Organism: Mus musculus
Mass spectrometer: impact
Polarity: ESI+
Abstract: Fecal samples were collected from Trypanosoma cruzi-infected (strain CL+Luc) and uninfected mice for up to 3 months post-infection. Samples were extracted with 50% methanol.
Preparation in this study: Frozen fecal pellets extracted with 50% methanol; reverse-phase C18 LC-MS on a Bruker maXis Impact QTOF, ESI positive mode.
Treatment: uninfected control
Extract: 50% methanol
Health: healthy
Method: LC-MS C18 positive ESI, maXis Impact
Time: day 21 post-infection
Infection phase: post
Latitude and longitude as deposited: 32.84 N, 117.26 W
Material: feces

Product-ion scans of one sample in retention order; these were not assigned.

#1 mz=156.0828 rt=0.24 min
81.0474 / 6
82.0576 / 29
83.0654 / 36
84.0689 / 6
93.0503 / 22
95.0637 / 8
110.0760 / 100
111.0775 / 5

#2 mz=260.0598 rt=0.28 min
119.0233 / 33
129.0081 / 100
143.0231 / 33
147.0182 / 89
159.0186 / 31
161.0353 / 31
173.0320 / 20
190.9927 / 26
192.9914 / 22
219.0390 / 31

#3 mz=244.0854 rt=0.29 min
144.9878 / 32
154.9714 / 23
162.9985 / 100
164.9969 / 25
190.9928 / 71
192.9901 / 29
200.9781 / 26
218.9884 / 53
219.9900 / 23
220.9857 / 37

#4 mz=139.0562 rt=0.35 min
92.0302 / 5
93.0496 / 100
94.0522 / 9
95.0650 / 9
110.0392 / 15
119.0395 / 17
121.0439 / 56
122.0458 / 5
137.0498 / 22
139.0546 / 15

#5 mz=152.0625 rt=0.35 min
86.9976 / 25
105.0071 / 29
110.0131 / 7
110.0395 / 51
123.0191 / 11
128.0237 / 14
128.0497 / 10
134.0501 / 10
135.0344 / 100
152.0607 / 41

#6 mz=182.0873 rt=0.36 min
91.0590 / 100
92.0624 / 6
95.0539 / 46
105.0490 / 12
107.0531 / 18
118.0691 / 7
119.0533 / 65
123.0480 / 52
136.0798 / 77
147.0477 / 5

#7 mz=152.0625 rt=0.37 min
86.9978 / 12
105.0080 / 11
107.0401 / 7
110.0393 / 60
123.0180 / 7
128.0242 / 7
128.0498 / 14
134.0505 / 9
135.0343 / 100
152.0607 / 43

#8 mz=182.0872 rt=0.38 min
91.0591 / 100
95.0538 / 43
105.0492 / 13
107.0535 / 18
109.0690 / 5
118.0691 / 8
119.0534 / 64
123.0480 / 47
136.0799 / 66
147.0480 / 8

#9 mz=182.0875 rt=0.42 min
91.0588 / 100
92.0623 / 7
95.0538 / 43
105.0491 / 12
107.0533 / 19
118.0684 / 8
119.0533 / 61
123.0481 / 45
136.0796 / 61
147.0480 / 8

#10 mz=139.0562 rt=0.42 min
66.0397 / 7
82.0451 / 6
93.0497 / 100
94.0478 / 8
95.0645 / 14
110.0392 / 31
119.0395 / 33
121.0436 / 58
137.0496 / 54
139.0544 / 17

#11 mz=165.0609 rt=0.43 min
77.0428 / 18
91.0581 / 37
95.0532 / 100
103.0571 / 10
105.0487 / 40
110.0404 / 7
119.0532 / 31
123.0476 / 42
124.0537 / 16
149.0501 / 36

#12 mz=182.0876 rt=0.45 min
91.0589 / 100
92.0621 / 5
95.0538 / 46
105.0493 / 12
107.0534 / 19
118.0694 / 8
119.0533 / 62
123.0482 / 49
136.0797 / 78
147.0483 / 8

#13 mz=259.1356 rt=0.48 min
84.0859 / 100
86.1009 / 54
114.0593 / 10
132.1059 / 57
168.1057 / 15
170.0852 / 26
195.1169 / 53
213.1265 / 32
229.0464 / 10
259.1319 / 8

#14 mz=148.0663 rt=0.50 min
68.9885 / 6
84.0497 / 75
84.0855 / 100
91.0591 / 25
105.0078 / 9
119.0524 / 13
135.0566 / 5
146.0611 / 5

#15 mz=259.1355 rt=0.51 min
84.0857 / 100
86.1015 / 85
114.0581 / 11
130.0532 / 12
132.1061 / 49
142.0547 / 11
168.1060 / 17
170.0843 / 17
195.1158 / 36
213.1272 / 31

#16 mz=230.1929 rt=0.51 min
84.0838 / 10
86.1008 / 5
99.0958 / 4
100.0803 / 100
110.0755 / 4
114.0958 / 19
130.0907 / 4
184.1371 / 6
213.1683 / 9
230.1894 / 10

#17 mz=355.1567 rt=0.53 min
86.1011 / 66
126.0588 / 7
132.1061 / 100
133.1091 / 5
138.0591 / 13
144.0697 / 8
162.0592 / 43
168.0688 / 4
186.0797 / 8
204.0903 / 8

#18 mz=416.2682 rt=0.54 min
86.1016 / 22
132.1073 / 24
257.1733 / 12
275.1867 / 18
285.1672 / 39
286.1481 / 9
303.1792 / 100
304.1802 / 26
305.1772 / 19
321.1899 / 24

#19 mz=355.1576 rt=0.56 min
86.1016 / 77
126.0602 / 8
132.1057 / 100
133.1090 / 10
138.0586 / 14
144.0687 / 9
162.0587 / 62
163.0619 / 5
186.0801 / 6
204.0896 / 9

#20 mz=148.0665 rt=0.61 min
84.0492 / 83
84.0859 / 100
85.0309 / 4
85.0560 / 4
85.0899 / 12
86.9966 / 8
104.0596 / 4
105.0057 / 4

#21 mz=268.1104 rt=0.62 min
135.0341 / 11
136.0660 / 25
137.0492 / 5
137.1115 / 3
152.0609 / 100
153.0462 / 7
221.1680 / 4

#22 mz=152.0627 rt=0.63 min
80.0292 / 10
82.0469 / 7
86.9981 / 14
104.0541 / 7
105.0068 / 12
107.0392 / 8
110.0395 / 63
128.0487 / 8
135.0342 / 100
152.0607 / 35

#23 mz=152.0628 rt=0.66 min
80.0288 / 5
82.0463 / 6
86.9976 / 12
105.0076 / 10
109.0551 / 6
110.0390 / 50
128.0501 / 11
134.0502 / 6
135.0346 / 100
152.0618 / 28

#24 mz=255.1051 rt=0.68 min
84.0867 / 5
119.0504 / 4
120.0857 / 5
121.0442 / 22
136.0789 / 4
137.0499 / 100
138.0522 / 8
139.0549 / 57
140.0556 / 4
149.0750 / 3

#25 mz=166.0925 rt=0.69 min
77.0443 / 4
79.0596 / 4
91.0592 / 8
93.0748 / 7
95.0538 / 5
103.0588 / 77
104.0618 / 5
105.0495 / 12
120.0852 / 100
121.0885 / 6

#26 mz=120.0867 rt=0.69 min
77.0436 / 25
91.0598 / 32
92.0622 / 7
95.0534 / 23
102.0506 / 11
103.0588 / 100
104.0627 / 12
105.0494 / 63
118.0703 / 10
120.0849 / 14

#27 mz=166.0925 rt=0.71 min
77.0440 / 5
79.0595 / 5
91.0592 / 8
93.0748 / 7
95.0538 / 5
103.0589 / 78
104.0621 / 5
105.0492 / 11
120.0851 / 100
121.0885 / 6

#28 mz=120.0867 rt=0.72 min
77.0440 / 24
91.0589 / 36
92.0611 / 5
95.0536 / 25
103.0587 / 100
104.0615 / 10
105.0493 / 64
106.0531 / 5
118.0694 / 12
120.0855 / 17

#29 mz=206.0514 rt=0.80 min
89.0434 / 13
105.0500 / 8
106.0698 / 10
116.0532 / 44
117.0597 / 8
133.0553 / 13
134.0639 / 45
144.0481 / 40
162.0587 / 100
163.0625 / 9

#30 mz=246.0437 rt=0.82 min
72.0859 / 24
84.0493 / 100
118.0901 / 13
120.0847 / 68
130.0533 / 27
152.0749 / 10
156.1060 / 20
162.0592 / 24
184.0989 / 51
230.1046 / 12

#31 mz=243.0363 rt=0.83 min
116.0540 / 13
120.0863 / 23
127.0533 / 11
134.0630 / 21
162.0590 / 100
163.0620 / 11
190.0220 / 17
208.0344 / 17
226.0445 / 14
236.0275 / 13

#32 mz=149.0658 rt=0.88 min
77.0443 / 16
79.0594 / 23
84.0497 / 15
84.0859 / 16
91.0582 / 13
95.0532 / 22
103.0587 / 100
104.0596 / 8
105.0494 / 85
107.0529 / 76

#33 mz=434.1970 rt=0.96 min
127.0910 / 18
153.0445 / 16
169.1009 / 48
201.0727 / 34
272.1454 / 12
306.1320 / 10
323.1597 / 16
392.1806 / 18
416.1805 / 12
434.1913 / 100

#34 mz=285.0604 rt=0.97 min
84.0859 / 15
110.0759 / 10
118.0694 / 19
130.0682 / 13
132.0836 / 9
144.0843 / 40
146.0647 / 100
159.0959 / 20
170.0645 / 12
188.0734 / 96

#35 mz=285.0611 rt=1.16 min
118.0716 / 14
130.0692 / 10
132.0855 / 11
143.0757 / 8
144.0844 / 23
146.0642 / 100
159.0951 / 18
170.0631 / 9
188.0743 / 90
189.0752 / 8

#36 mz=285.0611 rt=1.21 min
118.0692 / 12
130.0698 / 13
132.0851 / 12
137.0502 / 6
144.0853 / 17
146.0636 / 100
157.0803 / 7
159.0938 / 18
170.0649 / 12
188.0744 / 81

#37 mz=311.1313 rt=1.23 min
84.0495 / 25
84.0862 / 8
119.0531 / 22
123.0473 / 37
136.0795 / 100
137.0828 / 8
147.0476 / 22
165.0583 / 47
182.0848 / 10
202.0904 / 13

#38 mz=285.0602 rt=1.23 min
118.0696 / 14
130.0697 / 9
132.0849 / 14
144.0850 / 26
146.0635 / 92
147.0673 / 16
159.0960 / 20
170.0620 / 15
188.0743 / 100
189.0783 / 7

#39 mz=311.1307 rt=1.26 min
84.0499 / 20
119.0528 / 18
123.0481 / 40
136.0796 / 100
137.0819 / 9
147.0468 / 22
165.0587 / 52
182.0837 / 11
202.0893 / 23
248.0919 / 10

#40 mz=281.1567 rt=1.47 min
72.0865 / 25
91.0587 / 11
116.0754 / 18
136.0797 / 100
137.0482 / 10
137.0831 / 9
165.0578 / 20
166.0716 / 8
169.1385 / 8
182.0851 / 13

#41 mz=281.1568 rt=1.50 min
72.0863 / 36
91.0601 / 16
116.0751 / 24
119.0535 / 21
123.0476 / 18
123.0831 / 13
136.0797 / 100
137.0481 / 11
165.0591 / 16
182.0865 / 15

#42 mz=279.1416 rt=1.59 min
70.0696 / 5
72.0864 / 7
91.0597 / 14
103.0613 / 5
116.0745 / 25
119.0539 / 14
120.0839 / 5
136.0798 / 100
137.0817 / 6
214.0187 / 5

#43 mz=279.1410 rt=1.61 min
70.0709 / 5
84.0842 / 6
91.0609 / 22
110.0730 / 9
116.0749 / 38
119.0529 / 26
123.0838 / 5
136.0794 / 100
137.0843 / 4

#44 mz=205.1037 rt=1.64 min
118.0694 / 90
130.0694 / 16
132.0849 / 29
142.0693 / 19
143.0769 / 46
144.0845 / 46
146.0642 / 100
159.0955 / 18
170.0641 / 19
188.0748 / 18

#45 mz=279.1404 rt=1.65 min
91.0589 / 20
100.0806 / 14
107.0536 / 9
110.0766 / 8
116.0753 / 26
118.0910 / 7
119.0512 / 11
123.0837 / 14
136.0797 / 100
137.0826 / 6

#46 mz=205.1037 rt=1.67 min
115.0585 / 17
118.0694 / 100
130.0695 / 18
132.0848 / 29
142.0691 / 24
143.0768 / 49
144.0845 / 46
146.0643 / 100
159.0959 / 18
170.0641 / 20

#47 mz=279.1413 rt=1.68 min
70.0699 / 7
82.0701 / 14
91.0595 / 28
100.0802 / 40
116.0745 / 27
118.0906 / 33
119.0544 / 26
120.0871 / 7
136.0802 / 100
137.0855 / 15

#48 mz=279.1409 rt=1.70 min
70.0708 / 6
82.0692 / 8
84.0854 / 5
91.0601 / 14
100.0807 / 43
116.0746 / 22
118.0904 / 37
119.0536 / 18
136.0795 / 100
137.0822 / 14

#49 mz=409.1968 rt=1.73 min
132.0837 / 4
144.0830 / 8
146.0640 / 27
159.0940 / 12
170.0657 / 4
186.0806 / 3
188.0735 / 100
189.0773 / 13
205.1001 / 22
331.1454 / 3

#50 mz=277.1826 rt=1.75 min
70.0723 / 7
82.0707 / 12
84.0854 / 10
91.0586 / 23
100.0799 / 49
116.0750 / 31
118.0907 / 44
119.0544 / 18
136.0800 / 100
175.0888 / 7

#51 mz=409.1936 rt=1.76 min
136.0801 / 3
140.0731 / 3
144.0838 / 4
146.0644 / 21
159.0956 / 6
188.0741 / 100
189.0776 / 11
205.1008 / 21
206.1025 / 4

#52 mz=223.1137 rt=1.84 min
103.0574 / 6
107.0587 / 7
108.0725 / 6
120.0850 / 100
166.0910 / 9
185.0863 / 11
186.0936 / 11

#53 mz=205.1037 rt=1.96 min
115.0585 / 20
118.0692 / 100
130.0691 / 19
132.0848 / 32
142.0691 / 26
143.0766 / 48
144.0842 / 46
146.0639 / 93
159.0956 / 16
170.0639 / 18

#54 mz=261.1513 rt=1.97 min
69.0765 / 10
84.0495 / 100
84.0867 / 9
86.1014 / 96
102.0582 / 12
130.0557 / 30
132.1064 / 12
170.1221 / 10
198.1168 / 34
244.1214 / 16

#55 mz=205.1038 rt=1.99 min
115.0584 / 22
118.0692 / 100
130.0691 / 20
132.0849 / 31
142.0691 / 26
143.0768 / 52
144.0845 / 47
146.0640 / 91
159.0958 / 17
170.0639 / 19

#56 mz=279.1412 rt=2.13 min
70.0705 / 5
91.0591 / 16
100.0784 / 3
116.0748 / 19
119.0530 / 22
120.0848 / 4
136.0800 / 100
137.0826 / 4

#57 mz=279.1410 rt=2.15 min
70.0717 / 4
91.0588 / 23
107.0535 / 4
116.0748 / 25
118.0717 / 5
119.0531 / 17
120.0841 / 5
136.0800 / 100
147.0494 / 3

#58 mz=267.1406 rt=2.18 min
74.0672 / 13
84.0860 / 6
97.9735 / 6
103.0594 / 7
107.0540 / 6
120.0849 / 100
121.0886 / 7
166.0905 / 22
167.0993 / 6
267.1378 / 8

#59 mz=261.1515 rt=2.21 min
84.0495 / 100
86.1017 / 87
102.0595 / 6
130.0550 / 28
132.1053 / 25
142.0530 / 9
146.0631 / 6
170.1211 / 21
198.1154 / 31
244.1226 / 13

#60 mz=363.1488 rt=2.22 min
86.0396 / 6
129.1058 / 6
167.1120 / 5
176.0810 / 7
260.1069 / 22
261.1041 / 5
278.1166 / 33
279.1169 / 9
304.0947 / 100
305.0964 / 6

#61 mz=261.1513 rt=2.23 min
84.0495 / 100
86.1016 / 83
130.0544 / 28
132.1064 / 24
142.0545 / 11
152.1114 / 5
169.0889 / 5
170.1202 / 11
198.1153 / 30
244.1193 / 10

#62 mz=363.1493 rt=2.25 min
86.0397 / 14
111.0624 / 7
144.0876 / 8
219.0813 / 6
232.1129 / 6
260.1055 / 25
278.1158 / 40
304.0955 / 100
305.0959 / 10
306.1088 / 6

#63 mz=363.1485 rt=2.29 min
86.0403 / 14
86.1007 / 5
113.0762 / 4
150.0583 / 5
232.1123 / 9
260.1054 / 39
278.1165 / 40
279.1159 / 4
304.0955 / 100
305.0966 / 11

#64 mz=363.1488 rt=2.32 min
86.0401 / 14
111.0593 / 4
176.0742 / 6
232.1105 / 9
260.1054 / 31
261.1093 / 4
278.1158 / 38
279.1210 / 4
304.0956 / 100
305.0990 / 13

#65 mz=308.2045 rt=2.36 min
84.0857 / 8
120.0855 / 9
137.1114 / 82
166.0913 / 9
221.1692 / 28
262.1952 / 11
264.2104 / 59
265.2123 / 9
266.1912 / 27
308.1999 / 100

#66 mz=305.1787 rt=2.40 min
84.0861 / 10
100.0806 / 100
101.0818 / 8
125.0636 / 15
132.1062 / 17
137.1125 / 21
145.1021 / 12
146.0847 / 21
221.1682 / 10
264.2114 / 12

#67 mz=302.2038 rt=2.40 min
84.0856 / 25
85.0337 / 17
100.0806 / 100
102.0963 / 85
123.1220 / 54
125.0641 / 36
132.1068 / 36
145.1018 / 46
146.0861 / 32
302.2000 / 18

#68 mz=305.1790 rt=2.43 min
86.1013 / 10
100.0802 / 100
125.0651 / 11
132.1064 / 17
137.1118 / 33
145.1016 / 20
146.0849 / 35
221.1677 / 11
264.2107 / 17
266.1864 / 12

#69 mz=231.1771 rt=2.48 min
69.0736 / 4
70.0709 / 35
72.0864 / 87
84.0853 / 7
86.1017 / 68
87.1038 / 4
116.0751 / 100
117.0781 / 7
120.0855 / 5
132.1055 / 5

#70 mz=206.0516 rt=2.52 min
84.0862 / 7
105.0378 / 7
107.0532 / 6
120.0883 / 7
132.0481 / 78
133.0520 / 7
146.0648 / 7
160.0438 / 23
178.0532 / 100
179.0584 / 5

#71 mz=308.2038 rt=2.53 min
137.1112 / 72
138.1141 / 5
205.1723 / 5
220.1848 / 9
221.1675 / 31
222.2006 / 5
262.1946 / 10
264.2096 / 51
266.1897 / 28
308.2001 / 100

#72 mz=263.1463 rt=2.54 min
70.0706 / 23
84.0491 / 20
84.0861 / 14
86.1010 / 29
120.0840 / 31
137.0627 / 24
142.0683 / 23
170.0645 / 100
171.0657 / 16
188.0751 / 25

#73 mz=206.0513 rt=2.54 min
84.0861 / 5
104.0539 / 5
105.0375 / 6
120.0843 / 12
132.0483 / 74
133.0510 / 5
146.0655 / 10
160.0434 / 27
178.0538 / 100
179.0585 / 8

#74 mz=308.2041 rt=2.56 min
137.1114 / 71
138.1138 / 6
220.1847 / 8
221.1679 / 32
222.1720 / 5
262.1943 / 12
264.2104 / 47
265.2139 / 8
266.1892 / 26
308.1996 / 100

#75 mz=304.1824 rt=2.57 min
84.0866 / 22
85.0334 / 37
125.0635 / 73
136.0784 / 29
137.1112 / 100
143.0741 / 25
221.1668 / 43
264.2090 / 59
266.1875 / 35
304.1795 / 41

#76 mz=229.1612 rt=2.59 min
70.0711 / 22
72.0856 / 7
84.0851 / 5
86.1015 / 32
116.0744 / 100
117.0773 / 4
123.0483 / 6
149.0612 / 7
200.0738 / 4
210.0791 / 7

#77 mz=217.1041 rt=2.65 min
105.0625 / 5
120.0855 / 8
132.0836 / 4
133.0593 / 4
143.0785 / 12
144.0848 / 100
145.0862 / 12
146.0628 / 7
155.0639 / 8
169.0802 / 9

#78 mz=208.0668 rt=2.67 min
116.0539 / 13
134.0639 / 18
144.0487 / 25
148.0428 / 5
162.0589 / 100
163.0619 / 6

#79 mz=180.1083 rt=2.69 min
91.0591 / 6
103.0583 / 36
105.0509 / 7
107.0413 / 15
120.0853 / 100
121.0669 / 5
132.0508 / 5
135.0363 / 8
160.0424 / 5
178.0522 / 6

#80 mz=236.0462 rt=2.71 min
116.0546 / 13
133.0563 / 43
134.0634 / 13
135.0369 / 12
144.0483 / 17
160.0432 / 12
161.0510 / 84
162.0592 / 100
176.0756 / 22
178.0553 / 48

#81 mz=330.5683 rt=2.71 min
162.0589 / 100
163.0623 / 10
220.0329 / 10
238.0421 / 16
246.0105 / 8
254.0377 / 8
256.0520 / 13
264.0217 / 19
282.0327 / 38
300.0405 / 8

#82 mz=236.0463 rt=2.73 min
107.0518 / 10
133.0577 / 26
134.0666 / 14
144.0500 / 33
161.0513 / 39
162.0589 / 100
163.0606 / 9
178.0531 / 22
202.0216 / 9
220.0322 / 9

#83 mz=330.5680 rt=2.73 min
162.0588 / 100
163.0626 / 7
202.0218 / 7
210.0476 / 8
220.0311 / 8
228.0583 / 7
238.0417 / 13
256.0528 / 14
264.0210 / 20
282.0314 / 41

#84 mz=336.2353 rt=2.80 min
72.0861 / 17
100.0803 / 100
107.0534 / 39
147.0580 / 15
171.1536 / 23
188.1792 / 14
206.1218 / 17
220.1378 / 27
319.2035 / 27
336.2308 / 38

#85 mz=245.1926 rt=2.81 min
84.0873 / 16
86.1017 / 100
116.0751 / 10
120.0848 / 15
130.0692 / 36
130.0923 / 12
155.1218 / 19
162.0578 / 28
175.1245 / 12
238.0414 / 11

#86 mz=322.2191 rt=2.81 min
107.0523 / 8
151.1265 / 43
206.1204 / 20
235.1851 / 22
276.2101 / 18
278.2263 / 42
279.2311 / 8
280.2052 / 17
305.1906 / 10
322.2148 / 100

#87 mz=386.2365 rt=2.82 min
86.1015 / 6
95.0646 / 7
110.0760 / 100
112.0915 / 10
136.0808 / 8
156.0807 / 58
338.2073 / 7
340.2252 / 73
341.2281 / 16
342.2419 / 10

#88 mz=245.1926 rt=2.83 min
69.0761 / 11
70.0709 / 10
84.0854 / 18
86.1010 / 100
102.0953 / 15
120.0853 / 10
130.0692 / 14
155.1232 / 11
162.0587 / 11
175.1236 / 11

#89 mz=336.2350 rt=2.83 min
100.0807 / 100
107.0534 / 49
110.0750 / 28
147.0586 / 50
171.1540 / 44
206.1189 / 24
220.1381 / 26
234.1279 / 39
319.2041 / 26
336.2318 / 41

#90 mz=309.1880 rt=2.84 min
86.1020 / 9
107.0542 / 88
116.0756 / 19
126.0964 / 21
133.0794 / 13
149.0662 / 10
206.1213 / 100
207.1232 / 12
292.1568 / 64
293.1601 / 14

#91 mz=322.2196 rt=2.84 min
151.1272 / 43
206.1213 / 13
234.2000 / 8
235.1841 / 18
276.2094 / 12
278.2261 / 48
279.2277 / 7
280.2043 / 18
305.1890 / 9
322.2152 / 100

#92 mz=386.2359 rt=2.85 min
95.0659 / 7
110.0755 / 67
130.0928 / 7
156.0808 / 40
338.2121 / 9
340.2262 / 46
341.2299 / 11
342.2420 / 9
384.2194 / 8
386.2301 / 100

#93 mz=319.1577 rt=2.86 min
151.1271 / 39
231.0796 / 26
235.1835 / 17
259.1226 / 33
276.2106 / 12
277.1324 / 100
278.1353 / 11
278.2258 / 34
284.1165 / 17
302.1273 / 31

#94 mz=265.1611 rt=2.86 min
72.0867 / 13
116.0755 / 12
117.0375 / 18
120.0851 / 65
145.0323 / 78
146.0362 / 8
149.0641 / 16
177.0589 / 100
221.0588 / 13
247.0757 / 11

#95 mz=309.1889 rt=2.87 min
86.1010 / 64
107.0534 / 76
116.0754 / 63
137.1113 / 46
175.1218 / 100
206.1227 / 83
221.1680 / 74
264.2113 / 99
266.1914 / 63
292.1559 / 47

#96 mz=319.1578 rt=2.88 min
150.0586 / 6
151.1268 / 8
231.0798 / 28
233.1429 / 10
259.1223 / 31
277.1325 / 100
278.1359 / 12
278.2253 / 6
284.1165 / 16
302.1278 / 34

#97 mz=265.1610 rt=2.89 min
72.0864 / 15
103.0591 / 13
116.0748 / 22
120.0851 / 100
121.0874 / 10
145.0323 / 18
166.0904 / 7
177.0604 / 26
221.0588 / 20
247.0736 / 9

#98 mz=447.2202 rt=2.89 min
86.1013 / 4
117.0382 / 5
136.0794 / 7
145.0325 / 28
146.0352 / 4
175.0425 / 10
177.0583 / 100
178.0618 / 15
311.0956 / 7
359.1153 / 3

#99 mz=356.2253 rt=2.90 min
86.1014 / 8
110.0753 / 91
111.0770 / 10
112.0910 / 8
120.0860 / 11
130.0899 / 10
156.0805 / 44
310.2148 / 66
354.2053 / 11
356.2218 / 100

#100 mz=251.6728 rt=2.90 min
84.0493 / 13
84.0859 / 32
86.1020 / 32
120.0868 / 14
130.0704 / 14
130.0903 / 35
147.1192 / 19
175.1239 / 12
189.1424 / 12
249.1624 / 100

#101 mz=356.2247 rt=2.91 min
84.0852 / 11
86.1009 / 17
110.0757 / 100
120.0857 / 12
136.0799 / 12
156.0805 / 46
183.1176 / 15
310.2147 / 33
354.2009 / 10
356.2205 / 89

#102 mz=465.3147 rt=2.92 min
100.0802 / 45
120.0863 / 9
130.0897 / 42
136.0788 / 10
171.1526 / 40
201.1629 / 13
237.1021 / 12
317.2559 / 9
349.2148 / 13
465.3084 / 100

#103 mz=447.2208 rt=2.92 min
86.1017 / 21
117.0372 / 11
130.0914 / 11
136.0813 / 16
145.0319 / 27
147.1182 / 11
175.0418 / 13
177.0577 / 100
178.0591 / 14
251.1432 / 27

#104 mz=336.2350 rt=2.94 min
107.0535 / 30
114.0957 / 13
143.1223 / 8
171.1527 / 6
206.1209 / 100
207.1239 / 10
279.1356 / 5
319.2043 / 35
334.2162 / 6
336.2302 / 17

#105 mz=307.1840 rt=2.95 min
70.0705 / 85
86.1014 / 31
112.0911 / 100
128.0741 / 26
130.0692 / 24
137.0637 / 39
170.1004 / 70
175.1219 / 28
203.0368 / 48
221.0476 / 44

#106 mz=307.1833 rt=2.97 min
70.0705 / 100
86.1012 / 16
110.0764 / 19
112.0910 / 95
128.0743 / 30
130.0689 / 16
137.0635 / 44
156.0849 / 15
170.0999 / 48
175.1223 / 17

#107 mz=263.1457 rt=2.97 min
70.0712 / 4
84.0850 / 7
86.1010 / 4
103.0586 / 14
116.0752 / 21
120.0845 / 100
121.0876 / 6

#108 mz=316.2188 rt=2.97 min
84.0856 / 14
86.1017 / 14
102.0958 / 100
110.0752 / 18
115.0424 / 15
123.1207 / 39
128.1107 / 20
159.1168 / 69
170.0632 / 14
316.2145 / 22

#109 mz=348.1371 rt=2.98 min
105.0613 / 8
129.1054 / 6
132.0480 / 55
133.0540 / 6
216.1169 / 7
244.1105 / 31
248.1425 / 15
330.1225 / 100
331.1264 / 16
348.1322 / 79

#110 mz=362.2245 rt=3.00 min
85.0331 / 36
95.0904 / 45
109.1054 / 16
137.1001 / 49
139.0794 / 26
155.1108 / 20
165.0948 / 68
183.1051 / 17
239.1310 / 51
362.2193 / 100

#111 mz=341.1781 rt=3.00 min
86.1014 / 30
108.0486 / 99
110.0745 / 16
122.0641 / 30
126.0592 / 59
138.0587 / 34
162.0594 / 32
166.0537 / 100
251.1431 / 34
297.1468 / 71

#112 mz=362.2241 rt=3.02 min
85.0338 / 63
86.1013 / 35
95.0906 / 60
109.1052 / 39
137.0997 / 73
139.0794 / 35
155.1104 / 31
165.0941 / 80
239.1295 / 79
362.2200 / 100

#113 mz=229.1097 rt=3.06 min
110.0756 / 27
132.0822 / 15
142.0676 / 14
144.0835 / 12
146.0653 / 16
156.0797 / 11
158.0997 / 12
159.0942 / 12
168.0834 / 16
183.0948 / 100

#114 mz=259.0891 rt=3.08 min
120.0843 / 20
133.0800 / 10
170.0746 / 29
188.0853 / 94
189.0894 / 9
214.0647 / 100
215.0615 / 13
216.0803 / 11
232.0754 / 81
259.0861 / 92

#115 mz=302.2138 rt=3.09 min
72.0867 / 55
86.1016 / 41
120.0857 / 24
132.1059 / 44
143.1203 / 30
144.0858 / 29
146.0643 / 55
159.0950 / 38
188.0739 / 100
203.1442 / 26

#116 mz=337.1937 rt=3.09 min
120.0860 / 14
144.1078 / 11
146.0625 / 11
165.1429 / 12
234.1250 / 14
274.1936 / 34
289.2055 / 100
290.2082 / 29
292.2409 / 21
335.2137 / 23

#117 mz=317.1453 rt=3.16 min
86.1015 / 9
120.0844 / 11
123.0484 / 68
137.0645 / 16
149.0639 / 35
158.1212 / 9
161.0624 / 8
163.0800 / 22
175.0794 / 100
176.0827 / 8

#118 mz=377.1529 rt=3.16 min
129.1066 / 3
164.0754 / 5
172.0908 / 12
198.0712 / 5
200.0851 / 4
216.0806 / 9
243.0906 / 100
244.0937 / 13
359.1374 / 5
377.1482 / 37
